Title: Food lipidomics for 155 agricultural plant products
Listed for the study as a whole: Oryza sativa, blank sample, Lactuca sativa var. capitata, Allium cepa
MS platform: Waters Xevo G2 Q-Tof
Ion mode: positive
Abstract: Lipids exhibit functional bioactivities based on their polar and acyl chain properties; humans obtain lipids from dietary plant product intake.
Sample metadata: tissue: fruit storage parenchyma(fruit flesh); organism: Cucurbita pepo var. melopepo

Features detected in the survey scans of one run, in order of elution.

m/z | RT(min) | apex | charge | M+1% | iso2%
139.049 | 11.39 | 7.6e2 | - | - | -
963.911 | 11.39 | 9.5e2 | - | - | -
691.512 | 11.39 | 7.1e2 | - | - | -
782.695 | 11.39 | 6.9e2 | - | - | -
156.109 | 11.39 | 6.8e2 | - | - | -
171.128 | 11.39 | 5.1e2 | - | - | -
793.702 | 11.40 | 7.9e2 | - | - | -
129.103 | 11.40 | 1.4e3 | - | - | -
824.774 | 11.40 | 1.1e3 | - | - | -
692.515 | 11.40 | 9.1e2 | - | - | -
977.920 | 11.40 | 7.1e2 | - | - | -
689.506 | 11.40 | 6.9e2 | - | - | -
900.793 | 11.40 | 5.7e2 | - | - | -
195.121 | 11.40 | 5.7e2 | - | - | -
806.717 | 11.40 | 5.4e2 | - | - | -
688.480 | 11.41 | 1.5e3 | - | - | -
822.748 | 11.41 | 1.4e3 | - | - | -
852.791 | 11.41 | 9.5e2 | - | - | -
795.722 | 11.41 | 7.1e2 | - | - | -
688.493 | 11.41 | 1.5e3 | - | - | -
420.313 | 11.41 | 1.3e3 | - | - | -
794.721 | 11.41 | 8.3e2 | - | - | -
195.126 | 11.41 | 6.0e2 | - | - | -
111.088 | 11.41 | 5.7e2 | - | - | -
429.231 | 11.41 | 5.1e2 | - | - | -
710.475 | 11.41 | 4.9e2 | - | - | -
279.156 | 11.42 | 1.3e3 | - | - | -
850.803 | 11.42 | 8.0e2 | - | - | -
850.760 | 11.42 | 7.8e2 | - | - | -
811.736 | 11.42 | 6.8e2 | - | - | -
712.480 | 11.42 | 6.6e2 | - | - | -
852.772 | 11.42 | 5.9e2 | - | - | -
834.733 | 11.42 | 5.7e2 | - | - | -
399.346 | 11.42 | 1.5e3 | - | - | -
241.201 | 11.42 | 1.5e3 | - | - | -
139.053 | 11.42 | 5.5e2 | - | - | -
797.738 | 11.42 | 5.3e2 | - | - | -
251.188 | 11.42 | 1.2e3 | - | - | -
193.144 | 11.42 | 1.1e3 | - | - | -
371.318 | 11.42 | 9.4e2 | - | - | -
413.265 | 11.42 | 5.5e2 | - | - | -
139.046 | 11.43 | 1.1e3 | - | - | -
444.403 | 11.43 | 8.3e2 | - | - | -
876.801 | 11.43 | 7.8e2 | - | - | -
838.779 | 11.43 | 7.6e2 | - | - | -
825.777 | 11.43 | 6.8e2 | - | - | -
780.697 | 11.43 | 5.9e2 | - | - | -
964.919 | 11.43 | 4.9e2 | - | - | -
837.765 | 11.43 | 8.4e2 | - | - | -
450.355 | 11.43 | 5.9e2 | - | - | -
207.158 | 11.43 | 4.8e2 | - | - | -
691.521 | 11.44 | 7.9e2 | - | - | -
188.967 | 11.44 | 7.3e2 | - | - | -
293.193 | 11.44 | 4.6e2 | - | - | -
338.333 | 11.44 | 6.0e2 | - | - | -
878.822 | 11.44 | 4.8e2 | - | - | -
117.092 | 11.45 | 8.6e2 | - | - | -
976.920 | 11.45 | 6.8e2 | - | - | -
878.792 | 11.45 | 5.6e2 | - | - | -
768.702 | 11.45 | 5.6e2 | - | - | -
235.179 | 11.45 | 5.4e2 | - | - | -
811.751 | 11.45 | 4.6e2 | - | - | -
690.509 | 11.45 | 1.6e3 | - | - | -
151.097 | 11.45 | 1.0e3 | - | - | -
135.101 | 11.46 | 7.6e2 | - | - | -
163.132 | 11.46 | 6.0e2 | - | - | -
312.365 | 11.46 | 5.0e2 | - | - | -
864.812 | 11.46 | 6.5e2 | - | - | -
862.763 | 11.46 | 4.5e2 | - | - | -
193.145 | 11.46 | 9.2e2 | - | - | -
244.181 | 11.46 | 7.5e2 | - | - | -
1014.954 | 11.46 | 5.4e2 | - | - | -
185.124 | 11.46 | 4.7e2 | - | - | -
279.159 | 11.47 | 1.5e3 | - | - | -
874.780 | 11.47 | 9.4e2 | - | - | -
428.379 | 11.47 | 7.9e2 | - | - | -
848.772 | 11.47 | 7.8e2 | - | - | -
693.446 | 11.47 | 6.6e2 | - | - | -
710.470 | 11.47 | 6.4e2 | - | - | -
311.158 | 11.47 | 5.4e2 | - | - | -
792.699 | 11.47 | 5.1e2 | - | - | -
400.344 | 11.47 | 4.5e2 | - | - | -
199.167 | 11.47 | 8.9e2 | - | - | -
808.737 | 11.47 | 8.2e2 | - | - | -
962.912 | 11.47 | 4.8e2 | - | - | -
338.341 | 11.48 | 9.5e2 | - | - | -
226.179 | 11.48 | 8.6e2 | - | - | -
125.933 | 11.48 | 4.6e2 | - | - | -
689.493 | 11.48 | 6.5e2 | - | - | -
309.227 | 11.48 | 6.4e2 | - | - | -
903.847 | 11.48 | 5.2e2 | - | - | -
695.469 | 11.48 | 4.6e2 | - | - | -
190.960 | 11.49 | 1.6e3 | - | - | -
838.771 | 11.49 | 1.0e3 | - | - | -
689.514 | 11.49 | 7.9e2 | - | - | -
850.800 | 11.49 | 7.9e2 | - | - | -
849.773 | 11.49 | 7.3e2 | - | - | -
237.166 | 11.49 | 6.5e2 | - | - | -
267.148 | 11.49 | 7.4e2 | - | - | -
207.160 | 11.49 | 5.2e2 | - | - | -
780.701 | 11.50 | 6.4e2 | - | - | -
421.323 | 11.50 | 5.8e2 | - | - | -
187.126 | 11.50 | 5.4e2 | - | - | -
195.121 | 11.50 | 5.2e2 | - | - | -
199.163 | 11.50 | 5.0e2 | - | - | -
179.126 | 11.50 | 4.9e2 | - | - | -
690.496 | 11.50 | 1.3e3 | - | - | -
716.517 | 11.50 | 1.1e3 | - | - | -
808.723 | 11.50 | 8.6e2 | - | - | -
782.734 | 11.50 | 7.8e2 | - | - | -
795.702 | 11.50 | 6.3e2 | - | - | -
782.719 | 11.50 | 9.3e2 | - | - | -
413.260 | 11.50 | 8.3e2 | - | - | -
371.313 | 11.50 | 8.2e2 | - | - | -
485.434 | 11.50 | 5.0e2 | - | - | -
838.787 | 11.50 | 5.0e2 | - | - | -
399.346 | 11.51 | 1.4e3 | - | - | -
822.755 | 11.51 | 1.4e3 | 1 | 73 | -
171.151 | 11.51 | 8.8e2 | - | - | -
420.316 | 11.51 | 1.5e3 | - | - | -
781.708 | 11.51 | 7.0e2 | - | - | -
139.053 | 11.51 | 7.0e2 | - | - | -
428.380 | 11.52 | 7.8e2 | - | - | -
977.938 | 11.52 | 6.8e2 | - | - | -
834.761 | 11.52 | 5.9e2 | - | - | -
712.485 | 11.52 | 5.4e2 | - | - | -
693.437 | 11.53 | 7.8e2 | - | - | -
477.364 | 11.53 | 6.6e2 | - | - | -
766.690 | 11.53 | 5.7e2 | - | - | -
950.920 | 11.53 | 4.8e2 | - | - | -
235.181 | 11.54 | 5.6e2 | - | - | -
309.226 | 11.54 | 5.0e2 | - | - | -
806.715 | 11.54 | 4.9e2 | - | - | -
796.734 | 11.54 | 1.2e3 | - | - | -
794.721 | 11.54 | 1.1e3 | - | - | -
810.748 | 11.54 | 1.1e3 | 1 | 74 | -
851.780 | 11.54 | 8.4e2 | - | - | -
384.348 | 11.54 | 7.5e2 | - | - | -
413.268 | 11.54 | 6.4e2 | - | - | -
193.144 | 11.55 | 1.6e3 | - | - | -
822.740 | 11.55 | 1.3e3 | - | - | -
849.781 | 11.55 | 9.7e2 | - | - | -
824.784 | 11.55 | 9.1e2 | - | - | -
226.186 | 11.55 | 7.5e2 | - | - | -
976.919 | 11.55 | 6.1e2 | 1 | 91 | -
444.419 | 11.55 | 4.9e2 | - | - | -
444.405 | 11.55 | 8.5e2 | - | - | -
166.961 | 11.55 | 7.2e2 | - | - | -
876.793 | 11.55 | 5.6e2 | - | - | -
792.703 | 11.55 | 5.0e2 | - | - | -
151.098 | 11.56 | 9.1e2 | - | - | -
864.795 | 11.56 | 8.0e2 | - | - | -
441.297 | 11.56 | 5.9e2 | - | - | -
1002.935 | 11.56 | 4.7e2 | - | - | -
171.150 | 11.56 | 9.9e2 | - | - | -
823.743 | 11.56 | 9.6e2 | - | - | -
797.751 | 11.56 | 5.5e2 | - | - | -
267.140 | 11.56 | 1.1e3 | - | - | -
865.782 | 11.56 | 7.3e2 | - | - | -
252.199 | 11.56 | 5.1e2 | - | - | -
951.924 | 11.56 | 4.9e2 | - | - | -
167.034 | 11.57 | 8.2e2 | - | - | -
848.782 | 11.57 | 6.4e2 | - | - | -
837.757 | 11.57 | 5.8e2 | - | - | -
119.090 | 11.57 | 5.7e2 | - | - | -
712.498 | 11.57 | 4.5e2 | - | - | -
838.768 | 11.57 | 9.3e2 | - | - | -
796.727 | 11.57 | 8.8e2 | - | - | -
199.168 | 11.57 | 6.9e2 | - | - | -
820.732 | 11.58 | 8.5e2 | - | - | -
393.293 | 11.58 | 7.8e2 | - | - | -
874.771 | 11.58 | 5.7e2 | - | - | -
780.693 | 11.58 | 5.2e2 | - | - | -
226.180 | 11.58 | 5.2e2 | - | - | -
449.330 | 11.58 | 4.9e2 | - | - | -
130.158 | 11.58 | 4.7e2 | - | - | -
157.087 | 11.58 | 4.6e2 | - | - | -
392.284 | 11.58 | 1.8e3 | - | - | -
420.319 | 11.58 | 1.8e3 | - | - | -
519.293 | 11.58 | 1.3e3 | - | - | -
794.707 | 11.58 | 7.7e2 | - | - | -
123.934 | 11.58 | 7.6e2 | - | - | -
834.773 | 11.58 | 6.0e2 | - | - | -
182.191 | 11.59 | 4.7e2 | - | - | -
688.488 | 11.59 | 1.6e3 | - | - | -
965.929 | 11.59 | 4.7e2 | - | - | -
139.042 | 11.60 | 8.4e2 | - | - | -
413.271 | 11.60 | 6.0e2 | - | - | -
838.796 | 11.60 | 5.4e2 | - | - | -
752.683 | 11.60 | 4.6e2 | - | - | -
129.103 | 11.60 | 1.4e3 | - | - | -
449.349 | 11.60 | 7.7e2 | - | - | -
195.127 | 11.60 | 5.4e2 | - | - | -
714.496 | 11.60 | 5.2e2 | - | - | -
822.755 | 11.60 | 1.3e3 | - | - | -
116.109 | 11.60 | 7.5e2 | - | - | -
783.728 | 11.60 | 5.4e2 | - | - | -
795.727 | 11.60 | 5.2e2 | - | - | -
693.455 | 11.60 | 4.5e2 | - | - | -
810.752 | 11.61 | 1.5e3 | - | - | -
520.290 | 11.61 | 1.1e3 | - | - | -
519.311 | 11.61 | 8.9e2 | - | - | -
371.315 | 11.61 | 8.7e2 | - | - | -
444.407 | 11.61 | 8.7e2 | - | - | -
103.115 | 11.61 | 6.8e2 | - | - | -
904.834 | 11.61 | 6.3e2 | - | - | -
179.068 | 11.61 | 6.0e2 | - | - | -
809.719 | 11.61 | 4.6e2 | - | - | -
834.735 | 11.61 | 7.2e2 | - | - | -
393.287 | 11.61 | 5.4e2 | - | - | -
279.156 | 11.62 | 1.5e3 | - | - | -
420.325 | 11.62 | 1.7e3 | - | - | -
964.934 | 11.62 | 1.3e3 | - | - | -
188.959 | 11.63 | 1.9e3 | - | - | -
768.708 | 11.63 | 5.9e2 | - | - | -
226.185 | 11.63 | 4.9e2 | - | - | -
875.788 | 11.63 | 4.5e2 | - | - | -
796.736 | 11.63 | 1.1e3 | - | - | -
195.121 | 11.63 | 1.0e3 | - | - | -
449.332 | 11.63 | 5.9e2 | - | - | -
797.729 | 11.63 | 5.2e2 | - | - | -
207.161 | 11.63 | 5.0e2 | - | - | -
241.204 | 11.64 | 1.4e3 | - | - | -
782.721 | 11.64 | 1.1e3 | - | - | -
441.299 | 11.64 | 7.3e2 | - | - | -
823.754 | 11.64 | 7.2e2 | - | - | -
128.109 | 11.64 | 5.0e2 | - | - | -
808.731 | 11.64 | 1.2e3 | - | - | -
850.777 | 11.64 | 1.2e3 | - | - | -
689.473 | 11.64 | 7.4e2 | - | - | -
393.293 | 11.64 | 5.2e2 | - | - | -
876.813 | 11.64 | 4.7e2 | - | - | -
836.763 | 11.64 | 1.0e3 | - | - | -
810.741 | 11.65 | 1.0e3 | - | - | -
824.759 | 11.65 | 9.6e2 | - | - | -
754.692 | 11.65 | 5.3e2 | - | - | -
171.149 | 11.65 | 1.2e3 | - | - | -
519.292 | 11.65 | 1.1e3 | - | - | -
792.700 | 11.65 | 5.8e2 | - | - | -
690.502 | 11.66 | 1.6e3 | - | - | -
293.176 | 11.66 | 1.0e3 | - | - | -
371.310 | 11.66 | 7.3e2 | - | - | -
695.457 | 11.66 | 7.1e2 | - | - | -
693.436 | 11.66 | 5.9e2 | - | - | -
421.323 | 11.66 | 4.6e2 | - | - | -
291.193 | 11.66 | 4.5e2 | - | - | -
179.070 | 11.67 | 4.8e2 | - | - | -
821.715 | 11.67 | 4.5e2 | - | - | -
848.766 | 11.67 | 8.1e2 | - | - | -
119.088 | 11.67 | 5.1e2 | - | - | -
171.154 | 11.67 | 9.2e2 | - | - | -
965.936 | 11.67 | 7.7e2 | - | - | -
808.749 | 11.68 | 6.3e2 | - | - | -
900.800 | 11.68 | 6.0e2 | - | - | -
689.506 | 11.68 | 5.6e2 | - | - | -
837.756 | 11.68 | 5.4e2 | - | - | -
811.769 | 11.68 | 5.4e2 | - | - | -
714.513 | 11.68 | 4.9e2 | - | - | -
782.702 | 11.68 | 9.7e2 | - | - | -
716.514 | 11.68 | 6.2e2 | - | - | -
794.716 | 11.69 | 1.2e3 | 1 | 52 | -
797.743 | 11.69 | 5.3e2 | - | - | -
518.302 | 11.69 | 5.3e2 | - | - | -
878.795 | 11.69 | 5.0e2 | - | - | -
449.336 | 11.69 | 1.0e3 | - | - | -
849.772 | 11.69 | 8.6e2 | - | - | -
808.732 | 11.69 | 7.9e2 | - | - | -
688.499 | 11.70 | 1.8e3 | - | - | -
338.335 | 11.70 | 9.4e2 | - | - | -
712.481 | 11.70 | 6.7e2 | - | - | -
964.918 | 11.70 | 1.6e3 | - | - | -
114.092 | 11.70 | 1.1e3 | - | - | -
151.099 | 11.70 | 7.8e2 | - | - | -
876.793 | 11.70 | 7.7e2 | - | - | -
235.181 | 11.70 | 6.4e2 | - | - | -
821.730 | 11.70 | 6.0e2 | - | - | -
761.612 | 11.71 | 5.0e2 | - | - | -
990.925 | 11.71 | 4.8e2 | - | - | -
796.735 | 11.71 | 9.0e2 | - | - | -
519.285 | 11.71 | 8.5e2 | - | - | -
848.760 | 11.71 | 7.2e2 | - | - | -
226.179 | 11.71 | 7.1e2 | - | - | -
241.708 | 11.71 | 5.5e2 | - | - | -
171.130 | 11.72 | 6.4e2 | - | - | -
384.344 | 11.72 | 5.9e2 | - | - | -
311.160 | 11.72 | 5.0e2 | - | - | -
690.527 | 11.72 | 5.0e2 | - | - | -
688.488 | 11.72 | 1.5e3 | - | - | -
251.181 | 11.72 | 1.2e3 | - | - | -
449.324 | 11.72 | 8.5e2 | - | - | -
151.097 | 11.72 | 8.3e2 | - | - | -
690.490 | 11.73 | 1.3e3 | - | - | -
393.290 | 11.73 | 6.6e2 | - | - | -
768.700 | 11.73 | 8.8e2 | - | - | -
838.785 | 11.73 | 5.8e2 | - | - | -
441.300 | 11.73 | 5.1e2 | - | - | -
898.804 | 11.73 | 4.9e2 | - | - | -
690.503 | 11.74 | 1.3e3 | - | - | -
193.140 | 11.74 | 6.4e2 | - | - | -
811.734 | 11.74 | 6.1e2 | - | - | -
205.087 | 11.74 | 6.0e2 | - | - | -
195.123 | 11.74 | 5.6e2 | - | - | -
241.200 | 11.74 | 1.4e3 | - | - | -
836.763 | 11.74 | 8.0e2 | - | - | -
874.786 | 11.74 | 7.0e2 | - | - | -
689.494 | 11.74 | 6.0e2 | - | - | -
207.161 | 11.75 | 1.1e3 | - | - | -
413.268 | 11.75 | 8.8e2 | - | - | -
823.753 | 11.75 | 8.5e2 | - | - | -
693.456 | 11.75 | 7.9e2 | - | - | -
267.145 | 11.75 | 1.0e3 | - | - | -
808.715 | 11.75 | 6.8e2 | - | - | -
797.751 | 11.75 | 6.3e2 | - | - | -
139.126 | 11.75 | 5.2e2 | - | - | -
991.929 | 11.75 | 5.0e2 | - | - | -
193.149 | 11.75 | 1.1e3 | - | - | -
151.100 | 11.75 | 6.9e2 | - | - | -
806.708 | 11.75 | 5.9e2 | - | - | -
837.744 | 11.75 | 4.7e2 | - | - | -
808.751 | 11.76 | 1.0e3 | - | - | -
850.789 | 11.76 | 8.2e2 | - | - | -
139.051 | 11.76 | 8.0e2 | - | - | -
834.739 | 11.76 | 5.5e2 | 1 | 76 | -
226.183 | 11.76 | 5.5e2 | - | - | -
198.163 | 11.76 | 5.3e2 | - | - | -
809.743 | 11.76 | 5.1e2 | - | - | -
806.724 | 11.76 | 4.6e2 | - | - | -
293.178 | 11.76 | 5.2e2 | - | - | -
797.743 | 11.77 | 1.4e3 | - | - | -
820.751 | 11.77 | 7.1e2 | - | - | -
520.299 | 11.77 | 6.8e2 | - | - | -
252.190 | 11.77 | 5.5e2 | - | - | -
441.291 | 11.77 | 4.7e2 | - | - | -
179.070 | 11.77 | 8.8e2 | - | - | -
241.703 | 11.77 | 7.2e2 | - | - | -
714.506 | 11.77 | 6.8e2 | - | - | -
444.401 | 11.77 | 6.5e2 | - | - | -
838.795 | 11.77 | 6.3e2 | - | - | -
991.951 | 11.77 | 5.8e2 | - | - | -
825.765 | 11.77 | 5.6e2 | - | - | -
309.224 | 11.77 | 5.5e2 | - | - | -
235.181 | 11.77 | 5.5e2 | - | - | -
279.161 | 11.78 | 1.1e3 | - | - | -
990.931 | 11.78 | 6.0e2 | - | - | -
865.792 | 11.78 | 4.5e2 | - | - | -
251.186 | 11.78 | 1.6e3 | - | - | -
836.779 | 11.78 | 1.0e3 | - | - | -
237.170 | 11.78 | 5.8e2 | - | - | -
865.807 | 11.78 | 5.4e2 | - | - | -
877.789 | 11.78 | 4.9e2 | - | - | -
862.779 | 11.78 | 4.6e2 | - | - | -
850.779 | 11.79 | 9.9e2 | - | - | -
193.142 | 11.79 | 9.8e2 | - | - | -
780.697 | 11.79 | 7.1e2 | - | - | -
838.780 | 11.79 | 6.6e2 | - | - | -
964.930 | 11.79 | 8.5e2 | - | - | -
835.753 | 11.79 | 6.0e2 | - | - | -
852.800 | 11.79 | 5.8e2 | - | - | -
768.706 | 11.79 | 5.2e2 | - | - | -
690.496 | 11.80 | 1.4e3 | - | - | -
822.746 | 11.80 | 1.3e3 | - | - | -
848.764 | 11.80 | 1.1e3 | - | - | -
338.342 | 11.80 | 9.0e2 | - | - | -
117.095 | 11.80 | 6.7e2 | - | - | -
450.345 | 11.80 | 6.3e2 | - | - | -
693.443 | 11.80 | 5.5e2 | 1 | 44 | -
769.718 | 11.80 | 5.3e2 | - | - | -
164.957 | 11.80 | 5.0e2 | - | - | -
149.930 | 11.80 | 1.6e3 | - | - | -
279.159 | 11.80 | 1.4e3 | 1 | 30 | -
517.296 | 11.80 | 1.4e3 | - | - | -
782.712 | 11.80 | 6.5e2 | - | - | -
111.093 | 11.80 | 5.3e2 | - | - | -
794.714 | 11.81 | 1.4e3 | - | - | -
783.720 | 11.81 | 5.3e2 | - | - | -
837.771 | 11.81 | 5.1e2 | - | - | -
339.340 | 11.81 | 4.7e2 | - | - | -
820.745 | 11.82 | 7.7e2 | - | - | -
428.381 | 11.82 | 7.2e2 | - | - | -
421.329 | 11.82 | 4.5e2 | - | - | -
444.406 | 11.82 | 9.5e2 | - | - | -
338.347 | 11.82 | 8.6e2 | - | - | -
413.266 | 11.82 | 7.7e2 | - | - | -
199.173 | 11.82 | 7.6e2 | - | - | -
119.090 | 11.82 | 5.1e2 | - | - | -
267.147 | 11.83 | 9.3e2 | - | - | -
808.744 | 11.83 | 8.7e2 | 1 | 63 | -
167.034 | 11.83 | 7.2e2 | - | - | -
851.785 | 11.83 | 6.1e2 | - | - | -
328.266 | 11.83 | 5.3e2 | - | - | -
135.102 | 11.83 | 5.0e2 | - | - | -
695.463 | 11.83 | 7.6e2 | 1 | 42 | -
710.476 | 11.83 | 7.0e2 | - | - | -
327.008 | 11.83 | 6.3e2 | - | - | -
312.363 | 11.83 | 5.5e2 | - | - | -
824.761 | 11.83 | 9.1e2 | - | - | -
782.723 | 11.83 | 7.5e2 | - | - | -
182.190 | 11.83 | 6.5e2 | - | - | -
716.511 | 11.83 | 5.1e2 | - | - | -
226.185 | 11.84 | 6.1e2 | - | - | -
